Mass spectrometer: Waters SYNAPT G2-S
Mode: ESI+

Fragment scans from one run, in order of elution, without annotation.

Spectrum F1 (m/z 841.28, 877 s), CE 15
tall:
129.10	841.38	838.70	120.08	839.40	825.01	699.40	838.50	824.51	839.70	836.92	841.46	838.52	831.51	841.59	717.95	84.08	839.27	827.59	839.33	550.34	841.47	841.33	773.97	841.42	824.56	839.22	717.44

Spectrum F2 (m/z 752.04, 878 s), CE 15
tall:
129.10	84.08	550.01	699.18	727.16
medium:
717.95	683.95	749.63	699.50	120.08	84.05	86.10	717.45	655.37	742.45	574.88	187.15	710.16	631.42	621.70	626.37	136.08	663.57	157.10	575.39	749.74	668.37	736.07

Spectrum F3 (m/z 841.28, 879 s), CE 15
tall:
129.10	753.62	839.53	824.51	825.01	699.40	84.08	830.98	86.10	841.04	839.57	550.01	841.45	717.94	836.08	814.42	838.92	828.35	818.55	841.58	841.10	833.24	766.56	830.82
medium:
773.99	699.07	825.51	841.60

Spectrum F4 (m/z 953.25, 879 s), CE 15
tall:
953.52	953.25	953.44	953.65
medium:
951.03	951.38	941.99	862.57	825.01	717.44	952.92	942.38	931.80	825.51	951.66	316.52	890.53	932.70	773.99	934.65	950.02	631.42	948.97	717.95	949.33

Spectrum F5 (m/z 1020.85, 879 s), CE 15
tall:
1015.26	1015.73	1017.76	824.51	1019.27	1020.63	1004.63	1000.56	890.02	717.45	1018.18	1006.37	1020.99	1017.34	957.58	1008.59	717.94	1009.12	1002.87	631.41	913.48	1006.97	948.06	825.01	957.05	1008.05

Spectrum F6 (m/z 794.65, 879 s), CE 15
tall:
84.08	129.10	765.55	717.44	794.52	550.35	86.10	772.93	631.42	785.32	794.44	674.36	84.05	740.46
medium:
696.78	736.19	736.85	788.29	774.67	718.45	791.74	777.21	790.47	791.23	754.17	120.08	525.34	792.81

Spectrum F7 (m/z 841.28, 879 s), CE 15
tall:
839.52	129.10	838.63	841.29	839.10	773.98	717.44	824.76	824.51	120.08	838.36	833.68	826.75	833.16	774.48	813.11	84.08
medium:
717.94	837.54	838.15	827.76	774.12	839.35	841.33	841.45	833.85	86.10	839.15

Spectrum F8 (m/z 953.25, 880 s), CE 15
tall:
953.38	953.58
medium:
953.17	953.30	950.83	824.51	950.09	717.44	825.01	951.04	929.82	941.14	927.97	938.31	941.90	952.90	913.10
short:
846.12	941.70	854.53	129.10	943.59	84.08	717.94	936.81

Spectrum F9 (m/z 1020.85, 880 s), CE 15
tall:
1018.98	1020.49	258.11	1009.42	717.45	1021.12	1021.21	1019.34	1020.62	1013.32	1021.19
medium:
752.23	949.46	1004.86	1017.73	1013.37	129.10	1021.17	866.99	1014.97	994.33	1011.77	1005.80	979.21	1020.72	788.58	977.22	84.08

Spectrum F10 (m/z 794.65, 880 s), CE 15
tall:
129.10	717.45	84.08	136.08	120.08
medium:
790.59	693.40	86.10	521.64	789.30	759.71	718.45	777.80	717.95	739.80	755.77	594.02	718.44	774.48	570.05	783.20	623.35	794.85	794.82	711.21	660.90	770.54	550.68

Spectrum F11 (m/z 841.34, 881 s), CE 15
tall:
54.36	717.44	837.50	129.10	120.08	303.67	811.64	825.01	841.47	773.98	841.26	838.58	835.57	827.69	838.16	98.05	54.83
medium:
833.16	76.28	841.51	820.95	100.83	779.96	826.80	830.77	550.35	99.84	744.72

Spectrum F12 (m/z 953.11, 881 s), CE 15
tall:
953.39	953.45	953.51	953.32
medium:
941.72	953.26	953.43	953.12	953.18	950.29	940.31	930.53	717.44	931.28	953.24	129.10	930.65	946.67	717.94	932.61	948.94	948.25	949.90	953.16	892.96	942.04	949.78	631.92

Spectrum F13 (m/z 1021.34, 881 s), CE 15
tall:
1021.62	1021.40	1021.27	1021.48	1021.54
medium:
1007.91	1011.02	946.56	998.85	956.48	1018.96	1018.53	932.78	956.79	1006.86	996.76	889.44	342.14	997.21
short:
1005.84	1017.54	950.60	986.73	1009.26	981.17

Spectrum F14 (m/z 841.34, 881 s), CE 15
tall:
717.95	825.02	84.08	841.45	835.83	631.42	86.10	828.42	84.05	814.74	622.04	841.69	838.16	841.51	129.10	773.98	822.90	792.90	800.05	792.29	824.50	830.63	832.07	782.69	838.06	730.01	835.50	637.39

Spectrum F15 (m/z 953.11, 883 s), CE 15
tall:
953.51	950.19	951.26	933.15	953.33	953.19	952.94	951.16	951.27	951.14	953.45	717.44	918.39	933.08	936.11	926.94	950.45
medium:
880.47	953.32	950.77	936.51	953.28	922.75	120.08	948.76	855.85	945.13	953.38

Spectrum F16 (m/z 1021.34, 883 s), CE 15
tall:
1021.41	1021.48	1021.55
medium:
1021.46	1006.33	1021.68	1021.29	1021.39	1021.66	992.90	1021.26	1021.09	1009.05	1021.35	825.51	959.02	1007.84	1005.95	951.41	1002.86	1020.99	1019.64	963.38	988.32	1015.75	1017.54	1019.73	997.56

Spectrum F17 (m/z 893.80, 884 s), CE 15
tall:
853.79	889.52	887.49	790.89	861.30	893.99	893.79	741.57	883.61	854.81	115.80	890.12	824.86	858.30	880.73	884.13	893.73	840.80	851.56	746.61	868.32	873.09
medium:
828.38	129.11	853.40	884.34	841.93	890.21

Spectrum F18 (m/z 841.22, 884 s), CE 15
tall:
152.20	830.14
medium:
825.01	813.71	699.07	129.10	829.21	801.89	769.52	789.37	824.52	120.08	650.49	693.07	748.57	671.93	823.80	717.46	798.76	813.23	758.12	805.97	557.92	717.44	801.70	774.50	828.52	830.45

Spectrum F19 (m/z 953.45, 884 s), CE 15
tall:
953.24	951.67	953.38	953.44	953.58	950.31	950.98	948.54	953.31	941.76	907.02	941.04
medium:
925.62	950.10	921.57	949.22	840.36	945.51	953.77	921.13	671.51	899.22	908.90	934.49	950.60	899.42	949.01	943.88

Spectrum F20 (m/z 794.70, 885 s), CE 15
tall:
717.45	666.52	129.10	86.10	790.35	641.58	794.98	452.74	762.63	794.86	699.06	701.28	717.94	662.38	678.39	765.25	770.44	775.44	770.55	187.15	375.28	698.10	120.00	475.75	660.07	428.84	699.41	336.57

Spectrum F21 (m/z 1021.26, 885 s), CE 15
tall:
996.70	1013.64	1021.13	985.61	966.56	979.17	1011.08	1010.76	969.16
medium:
940.57	867.28	1021.26	1014.34	1021.33	843.20	991.83	850.40	955.46	1011.92	938.22	129.10	1007.58	724.22	863.69	932.64	872.75	608.36	865.99

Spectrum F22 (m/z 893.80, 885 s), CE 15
tall:
894.05	893.90	891.98	866.97
medium:
882.17	862.44	717.95	891.93	893.84	823.34	890.66	847.44	871.41	129.10	843.83	515.49	706.45	825.01	694.06	866.75	890.53	741.90	891.64	708.93	767.66	790.37	731.09	520.04

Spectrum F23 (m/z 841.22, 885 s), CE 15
tall:
699.40	771.11	129.10	798.04	524.55	794.97	525.33	839.59	799.57	820.10	805.46	661.84	772.79	777.64
medium:
825.02	397.72	787.06	758.05	737.43	821.42	86.10	632.42	708.94	717.95	216.10	583.07	830.51	727.79

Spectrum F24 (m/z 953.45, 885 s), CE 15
tall:
953.55	941.96	916.62	953.40	950.85	833.46	947.96	925.87	953.13	949.95	953.52	953.63	953.43	813.83	84.08
medium:
129.10	354.51	949.17	681.19	631.91	872.45	953.57	717.43	830.06	923.06	950.17	672.09	854.34

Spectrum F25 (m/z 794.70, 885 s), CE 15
tall:
717.44	754.55	736.76	525.00	771.71	84.08	725.16	769.47	550.01
medium:
734.40	641.06	717.43	254.20	666.05	566.19	110.07	786.10	699.08	387.19	729.39	785.70	789.90	237.13	765.41	187.15	699.09	701.07	756.91

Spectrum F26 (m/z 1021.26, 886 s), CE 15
tall:
884.16	889.77	1011.51	1011.71	848.53	949.00	928.25	104.06	203.11
medium:
907.49	995.03	664.31	824.50	904.82	407.18	825.79	751.37	129.10	717.95	941.53	719.38	684.40	701.82	1021.08	296.66	695.72	271.15	575.87

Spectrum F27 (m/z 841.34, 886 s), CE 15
tall:
841.44	778.68	815.82	798.66	836.77	815.51	840.98	794.59	802.38	838.46	839.45	825.90	841.29	841.70	97.53
medium:
814.27	841.46	822.20	839.81	824.51	63.99	717.44	718.44	823.45	812.97	812.74	699.41	809.59

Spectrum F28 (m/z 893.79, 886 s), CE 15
tall:
893.81	893.84	890.99	864.93	882.58	862.71	893.92
medium:
886.97	890.60	717.44	749.90	824.51	627.37	885.63	890.53	311.36	717.94	763.41	342.13	594.35	762.31	84.05	834.18	878.03	754.57	503.25	516.34	822.47

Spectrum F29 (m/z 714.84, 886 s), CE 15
tall:
632.89	135.27	526.80	644.88	189.12	550.34	84.08	701.02	682.39	84.23	517.85	666.06	518.33	651.91	196.08	486.29	699.39	284.20	667.40	510.66	661.40	713.23	122.06	409.17	572.27	606.01	693.73	226.09

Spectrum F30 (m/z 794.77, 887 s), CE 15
tall:
794.64	773.99	731.99	700.40	129.10	777.68	631.41	616.72	652.79	728.19	741.77	360.00	768.79	136.08	84.08	520.30	728.36	645.42	792.37	660.90	767.42
medium:
668.62	110.06	783.98	646.58	717.95	687.85	84.13

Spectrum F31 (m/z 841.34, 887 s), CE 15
tall:
756.17	760.12	286.47	824.51	717.44	801.48	816.50	735.15	693.40	713.97	811.81	623.35	593.68	647.31	165.11	157.10	727.05	669.12	688.40	769.87	774.49	647.33	661.41
medium:
796.62	752.75	748.74	792.71	155.09

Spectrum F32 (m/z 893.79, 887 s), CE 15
tall:
843.98	129.10	824.55	644.20	857.48	631.42	853.04	216.10	717.44	352.53	558.77	890.53	832.96	869.68	568.30	773.98	604.33	489.28	699.05	174.06
medium:
891.32	823.51	408.26	821.45	151.09	645.30	803.11	824.51

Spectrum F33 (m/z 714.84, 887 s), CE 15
tall:
665.39	187.15	525.34	167.67	589.25	260.09	702.06	550.00	568.54	693.06	446.19	199.07	306.13	544.36	546.66	665.73
medium:
87.10	349.19	471.25	629.84	413.20	505.29	705.43	213.40	699.74	155.05	702.37	481.80

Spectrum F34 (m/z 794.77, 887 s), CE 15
tall:
621.97	652.03	757.42	654.04	789.79	624.02	70.07	136.08	608.12	294.97	660.04	104.06	617.06	738.41	398.24	186.62	558.81	680.43	120.08	706.66	709.44	580.54	693.06	653.70	227.10	717.46	84.05	201.08

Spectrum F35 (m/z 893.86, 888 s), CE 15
tall:
884.24	839.74	894.05	848.48	792.62	894.17	893.46	889.15	893.98
medium:
861.94	54.72	875.02	841.45	879.48	863.17	755.25	849.53	883.66	841.16	879.14	891.67	883.77	871.01	894.08	804.59	887.40	852.88	793.59

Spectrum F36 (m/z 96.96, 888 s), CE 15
tall:
91.98

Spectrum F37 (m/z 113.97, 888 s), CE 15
tall:
113.88	102.97
medium:
109.97	105.18	75.76	85.78

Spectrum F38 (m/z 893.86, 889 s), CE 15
tall:
807.17	787.43
medium:
86.10	533.79	622.37	862.04	779.67	841.01	727.60	342.14	759.46	838.93	514.80	825.51	575.38	820.97	824.51	98.06	456.24	558.81	386.16	464.73	587.38	864.75	203.11	881.75	466.31	84.08

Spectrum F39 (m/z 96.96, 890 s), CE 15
tall:
55.00	56.19
medium:
92.53	84.05	69.26	59.56	51.60
short:
77.92	58.01	86.51	77.80	67.29	84.58

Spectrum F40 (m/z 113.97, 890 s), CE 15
tall:
81.60	68.61
medium:
108.85	108.80

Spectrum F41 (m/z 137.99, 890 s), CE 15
tall:
96.96	94.84	99.18	63.20	81.66	83.64	94.14	88.94	97.97
medium:
98.96	109.82

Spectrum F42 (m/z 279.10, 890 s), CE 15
tall:
201.05	279.10
medium:
89.18	72.94	200.86	172.86	261.16
short:
156.89	173.06	95.00	167.92	266.80	145.69	201.02	274.98	170.87	202.05	227.80	175.90	183.04	97.97	130.07	141.68	193.08	155.86	190.93	219.06	141.07

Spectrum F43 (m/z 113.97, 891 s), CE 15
tall:
68.32

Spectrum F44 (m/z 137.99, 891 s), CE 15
tall:
81.58	98.96
medium:
96.96	138.10

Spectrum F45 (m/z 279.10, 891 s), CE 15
tall:
201.05	172.87	279.10
medium:
72.94	279.09	156.89	171.87	213.89	209.86
short:
170.03	123.00	161.09	173.06	183.12	147.26	202.05	171.04	195.88	193.88	263.97	156.87	212.11	169.91	154.08	132.90	154.88	177.99	201.32

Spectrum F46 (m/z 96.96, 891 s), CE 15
tall:
53.30	68.49	66.75	58.85	69.71
medium:
54.98	84.81	67.80	93.17	93.26	52.89	65.35	68.19	73.97	56.84	64.66	88.00

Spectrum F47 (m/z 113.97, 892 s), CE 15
tall:
81.33
short:
69.09

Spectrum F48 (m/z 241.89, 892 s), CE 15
tall:
114.58	158.88	215.82	90.95	172.86	67.04	184.88	114.98
medium:
105.55	172.11	184.87	150.31	157.87	200.85	160.89	70.54

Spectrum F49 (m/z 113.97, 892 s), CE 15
tall:
113.97

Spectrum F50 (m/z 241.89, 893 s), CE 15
tall:
173.86	220.99	159.40	177.96	146.93	129.88	145.88	140.90	143.07
medium:
153.87	155.86	159.41	140.88	172.87	143.86	229.11	231.83	142.87

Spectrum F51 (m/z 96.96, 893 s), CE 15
tall:
92.88	60.28	93.85	51.00
medium:
54.78	66.88	91.66	74.70	88.04	88.84	52.82	69.84	77.67
